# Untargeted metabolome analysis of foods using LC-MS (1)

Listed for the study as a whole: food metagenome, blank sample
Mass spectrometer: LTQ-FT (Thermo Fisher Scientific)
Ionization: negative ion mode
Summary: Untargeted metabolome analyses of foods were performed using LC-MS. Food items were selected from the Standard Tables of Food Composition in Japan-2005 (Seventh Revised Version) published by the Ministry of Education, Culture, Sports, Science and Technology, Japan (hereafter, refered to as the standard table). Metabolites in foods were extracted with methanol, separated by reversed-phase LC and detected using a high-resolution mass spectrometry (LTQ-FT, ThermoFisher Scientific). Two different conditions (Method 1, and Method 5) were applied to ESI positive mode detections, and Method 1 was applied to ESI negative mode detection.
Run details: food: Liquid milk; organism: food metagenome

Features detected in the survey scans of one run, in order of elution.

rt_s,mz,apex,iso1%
654,930.683,2.1e4,-
654,1010.549,2.1e4,-
654,844.629,1.8e4,-
654,996.574,1.7e4,-
654,928.590,1.6e4,-
654,1012.549,1.4e4,-
654,706.661,1.1e4,-
654,776.643,1.0e4,-
656,552.411,2.3e4,-
656,394.597,2.0e4,-
656,1042.629,2.0e4,-
656,502.197,2.0e4,-
656,485.003,1.9e4,-
656,1064.558,1.9e4,-
656,724.961,1.9e4,-
656,656.975,1.8e4,-
656,401.043,1.7e4,-
656,858.605,1.7e4,-
656,692.685,1.5e4,-
656,972.784,1.4e4,-
658,434.851,2.3e4,-
658,505.031,2.2e4,-
658,588.990,2.1e4,-
658,804.866,2.0e4,-
658,1008.686,1.9e4,-
658,956.810,1.9e4,-
658,736.880,1.9e4,-
658,872.851,1.8e4,-
658,998.820,1.6e4,-
658,790.752,1.6e4,-
658,417.017,1.5e4,-
660,990.713,2.1e4,-
660,1058.604,2.0e4,-
660,1124.589,1.5e4,-
660,924.725,1.3e4,-
660,820.840,1.2e4,-
662,594.860,2.4e4,-
662,868.717,2.4e4,-
662,662.846,1.9e4,-
662,1090.644,1.5e4,-
662,829.689,1.3e4,-
664,510.901,1.9e4,-
664,519.979,1.9e4,-
664,1088.550,1.9e4,-
664,196.946,1.0e4,-
666,702.701,2.4e4,-
666,1020.565,2.2e4,-
666,827.783,2.1e4,-
666,1110.287,1.7e4,-
666,480.809,1.7e4,-
666,298.878,1.4e4,-
666,560.172,1.0e4,-
668,550.758,2.0e4,-
668,466.798,1.8e4,-
668,749.417,1.6e4,-
668,449.939,1.6e4,-
668,747.860,1.6e4,-
668,382.839,1.5e4,-
668,957.113,1.5e4,-
668,516.722,1.3e4,-
668,564.274,1.3e4,-
670,800.113,2.2e4,-
670,750.982,1.7e4,-
670,700.180,1.4e4,-
670,448.536,1.1e4,-
674,565.606,1.1e4,-
676,960.949,2.0e4,-
676,516.845,1.2e4,-
678,368.279,2.1e4,-
678,963.524,1.4e4,-
678,517.590,1.4e4,-
678,480.917,1.1e4,-
680,1346.894,2.1e4,-
680,1110.295,1.7e4,-
682,1175.846,2.2e4,91
682,424.949,2.0e4,-
682,1005.796,1.7e4,-
684,404.101,1.4e4,-
684,1390.928,1.3e4,-
684,439.099,1.1e4,-
686,474.142,2.2e4,-
686,1367.929,2.0e4,93
686,681.308,1.5e4,-
686,145.849,1.2e4,-
686,343.111,1.1e4,-
687,729.239,2.0e4,-
687,1208.383,1.4e4,-
691,1385.414,1.5e4,116
693,379.069,2.2e4,-
693,377.064,1.7e4,-
693,377.059,1.2e4,-
693,377.055,1.1e4,-
693,377.119,1.1e4,-
693,377.113,1.1e4,-
693,377.054,1.0e4,-
695,377.097,2.2e4,-
695,377.099,1.8e4,-
695,377.102,1.5e4,-
695,377.111,1.1e4,-
695,379.062,7.5e3,-
